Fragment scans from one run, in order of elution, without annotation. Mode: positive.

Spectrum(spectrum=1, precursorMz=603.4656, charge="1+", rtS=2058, mz=np.array([321.209, 322.212, 339.221, 340.225, 345.163, 347.174, 348.177, 349.174, 357.232, 365.184]), intensity=np.array([285, 21, 1000, 62, 67, 232, 39, 37, 179, 49]))

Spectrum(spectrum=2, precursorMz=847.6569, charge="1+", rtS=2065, mz=np.array([109.924, 184.073, 321.662, 377.769, 435.324, 436.328, 469.329, 623.517, 644.699]), intensity=np.array([33, 335, 38, 39, 1000, 151, 40, 41, 42]))

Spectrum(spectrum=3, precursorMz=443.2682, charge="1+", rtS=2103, mz=np.array([59.050, 90.977, 117.091, 149.012, 184.073, 323.224, 341.236, 342.239, 359.247, 360.251]), intensity=np.array([398, 62, 116, 38, 50, 200, 1000, 95, 527, 42]))

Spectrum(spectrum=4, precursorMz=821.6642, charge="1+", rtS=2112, mz=np.array([86.097, 100.931, 184.073, 185.077, 189.953, 274.000, 381.298, 382.303, 441.373, 463.351]), intensity=np.array([49, 41, 907, 57, 47, 42, 1000, 50, 58, 54]))

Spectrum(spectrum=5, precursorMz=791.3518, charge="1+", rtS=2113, mz=np.array([59.050, 184.073, 272.982, 274.979, 348.990, 349.173, 349.993, 350.987, 351.989, 573.525]), intensity=np.array([168, 281, 188, 158, 220, 49, 49, 1000, 49, 47]))

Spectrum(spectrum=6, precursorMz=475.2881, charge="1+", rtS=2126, mz=np.array([86.097, 319.142, 321.209, 339.221, 340.224, 357.231, 417.240, 429.281, 431.218, 475.282]), intensity=np.array([79, 59, 412, 681, 68, 74, 47, 47, 60, 1000]))

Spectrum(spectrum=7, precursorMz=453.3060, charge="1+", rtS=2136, mz=np.array([59.050, 87.045, 161.030, 162.031, 179.040, 218.939, 311.258, 312.262, 369.286, 387.295]), intensity=np.array([137, 53, 1000, 81, 57, 60, 119, 71, 58, 123]))

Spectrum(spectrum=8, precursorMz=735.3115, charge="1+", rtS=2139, mz=np.array([59.050, 272.981, 274.979, 343.162, 348.992, 349.995, 350.987, 377.201, 395.215, 407.314]), intensity=np.array([37, 170, 187, 37, 125, 53, 1000, 41, 34, 141]))

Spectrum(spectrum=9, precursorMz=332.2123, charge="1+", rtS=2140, mz=np.array([98.985, 259.878, 260.875, 268.263, 269.267, 270.270, 286.854, 303.868, 304.865, 332.213]), intensity=np.array([201, 130, 373, 72, 162, 580, 124, 146, 430, 1000]))

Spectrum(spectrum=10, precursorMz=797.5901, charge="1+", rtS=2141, mz=np.array([184.074, 301.141, 413.266, 414.269]), intensity=np.array([51, 208, 1000, 105]))

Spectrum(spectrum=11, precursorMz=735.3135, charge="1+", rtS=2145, mz=np.array([90.977, 272.983, 274.980, 343.163, 345.176, 348.992, 350.988, 387.120, 407.314, 536.184]), intensity=np.array([75, 196, 187, 85, 328, 89, 1000, 45, 186, 41]))

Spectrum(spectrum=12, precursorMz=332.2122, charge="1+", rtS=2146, mz=np.array([98.985, 242.864, 259.878, 260.875, 269.267, 270.270, 286.854, 303.867, 304.865, 332.212]), intensity=np.array([225, 67, 120, 412, 171, 625, 138, 157, 463, 1000]))

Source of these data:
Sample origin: Bathymodiolus azoricus
MS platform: Q Exactive
Preparation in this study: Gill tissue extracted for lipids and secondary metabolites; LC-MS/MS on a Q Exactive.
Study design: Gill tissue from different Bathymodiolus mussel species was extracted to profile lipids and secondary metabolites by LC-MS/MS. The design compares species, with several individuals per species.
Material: gill tissue
Dataset: Bathymodiolus comp
